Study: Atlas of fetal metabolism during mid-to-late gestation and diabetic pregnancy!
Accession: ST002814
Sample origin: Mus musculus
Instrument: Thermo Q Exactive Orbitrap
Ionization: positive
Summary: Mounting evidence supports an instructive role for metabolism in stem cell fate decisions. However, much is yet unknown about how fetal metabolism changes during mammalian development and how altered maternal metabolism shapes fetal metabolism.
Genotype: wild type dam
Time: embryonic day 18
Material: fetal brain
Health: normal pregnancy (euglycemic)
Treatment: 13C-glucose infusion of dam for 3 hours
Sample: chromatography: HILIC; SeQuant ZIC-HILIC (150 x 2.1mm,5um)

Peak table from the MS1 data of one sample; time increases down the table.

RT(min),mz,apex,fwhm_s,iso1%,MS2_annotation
5.62,267.0575,4.0e5,26,10,
5.62,118.0717,2.1e5,23,-,
5.62,84.0811,2.0e5,22,-,
5.68,170.0917,3.5e6,19,7,C7H12N3O2+
5.73,166.0717,2.1e5,29,-,
5.84,116.0704,1.3e8,13,13,
5.84,115.0502,2.5e5,28,-,
5.89,116.0371,1.5e6,25,8,
5.89,116.0838,1.4e6,28,9,
5.89,133.0603,9.5e5,28,5,
5.89,116.0580,7.7e5,19,14,
5.89,116.1024,7.3e5,16,14,
5.89,165.0539,4.9e5,9,15,
5.89,189.1225,3.6e5,25,12,
5.89,116.0521,3.1e5,12,14,
5.89,248.1228,2.4e5,25,17,
5.94,116.0704,1.8e8,19,9,
5.94,231.1329,3.0e6,22,17,C10H19N2O4+
5.94,327.1567,2.6e6,34,17,
5.94,119.0803,2.1e6,25,2,
5.94,70.0656,1.2e6,22,11,
5.94,120.0837,7.2e5,25,13,
5.94,138.0520,6.5e5,22,-,
5.94,117.0677,6.5e5,25,14,
5.99,182.0805,1.2e7,28,9,Tyrosine; C9H11NO3 [M+H]+
5.99,116.0663,1.4e6,25,11,
5.99,116.0563,1.4e6,22,8,
5.99,116.1037,1.2e6,22,9,
5.99,136.0751,1.0e6,22,8,
5.99,165.0540,7.9e5,22,9,
5.99,104.0706,7.3e5,16,-,
5.99,116.0618,6.4e5,19,8,
5.99,146.0805,5.7e5,9,14,C6H12NO3+
5.99,116.0382,4.9e5,13,-,
5.99,250.0497,4.3e5,41,8,C7H17KNO4S+
5.99,116.0772,3.0e5,25,-,
5.99,204.0622,2.2e5,22,-,
5.99,147.0434,1.9e5,22,-,
6.05,116.0683,2.4e6,34,4,
6.05,116.0671,2.0e6,16,5,
6.05,116.0787,3.7e5,25,-,
6.05,116.1054,3.3e5,31,-,
6.05,350.0999,2.4e5,19,19,
6.05,229.1537,2.1e5,28,12,
6.10,117.0737,1.4e7,19,-,
6.10,161.0914,2.1e5,25,-,
6.15,146.0806,1.0e6,18,8,C6H12NO3+
6.15,143.0809,1.0e6,16,6,
6.15,166.0525,7.4e5,22,6,
6.20,162.1044,6.7e5,25,-,
6.20,162.1026,2.6e5,28,-,
6.25,122.0809,2.1e6,22,4,
6.25,162.1055,7.1e5,22,-,
6.25,197.0888,5.2e5,22,5,
6.25,333.1672,4.2e5,22,9,
6.25,203.1382,2.8e5,22,-,
6.25,162.1654,2.7e5,22,-,
6.25,162.0825,1.9e5,25,-,
6.31,162.1118,1.0e8,25,8,C7H16NO3+
6.31,160.1327,1.7e7,25,8,
6.31,385.1269,4.6e5,22,16,C14H20N6O5S [M+H]+
6.31,163.1090,3.7e5,25,-,
6.36,146.1170,6.8e6,22,7,C7H16NO2+
6.36,175.1070,4.7e6,25,7,
6.36,162.1174,3.8e5,25,-,
6.36,162.1680,2.4e5,19,-,
6.41,247.0566,5.8e5,22,7,
6.46,104.0706,2.8e6,41,4,C4H10NO2+
6.46,162.0581,1.9e5,22,-,
6.51,259.0913,2.4e6,19,11,C10H15N2O6+
6.51,284.1327,5.2e5,22,10,
6.51,203.0518,3.0e5,19,18,
6.57,315.1569,3.5e5,44,13,
6.57,192.0495,2.1e5,44,-,
6.57,322.1052,1.9e5,22,14,
6.62,349.1160,3.4e6,22,14,C12H21N4O6S+
6.62,241.1284,2.8e5,22,10,
6.67,90.0552,4.0e5,10,-,
6.67,211.0876,1.9e5,19,-,
6.73,205.0676,1.2e6,19,12,
6.73,134.0807,7.0e5,22,5,
6.78,310.1117,4.5e5,19,12,
6.78,148.0962,4.5e5,25,6,
6.78,332.0935,3.1e5,19,13,
6.78,142.0470,2.6e5,16,-,
6.78,406.1301,2.6e5,22,16,
6.78,120.0689,2.2e5,22,16,
6.83,120.0653,4.3e7,19,0,C4H10NO3+
6.83,212.0942,2.6e7,51,7,C7H18NO4S+
6.83,191.1019,2.7e6,19,8,
6.83,102.0550,2.5e6,19,4,
6.83,121.0686,1.9e6,19,2,
6.83,229.1174,1.4e6,54,12,
6.83,74.0604,8.2e5,19,4,
6.83,276.1903,7.2e5,19,15,C12H26N3O4+
6.83,331.1517,6.8e5,22,12,
6.83,126.0211,3.4e5,10,-,
6.83,233.0621,2.2e5,19,22,
6.83,219.0466,1.9e5,13,-,
6.89,263.0725,1.3e6,16,10,
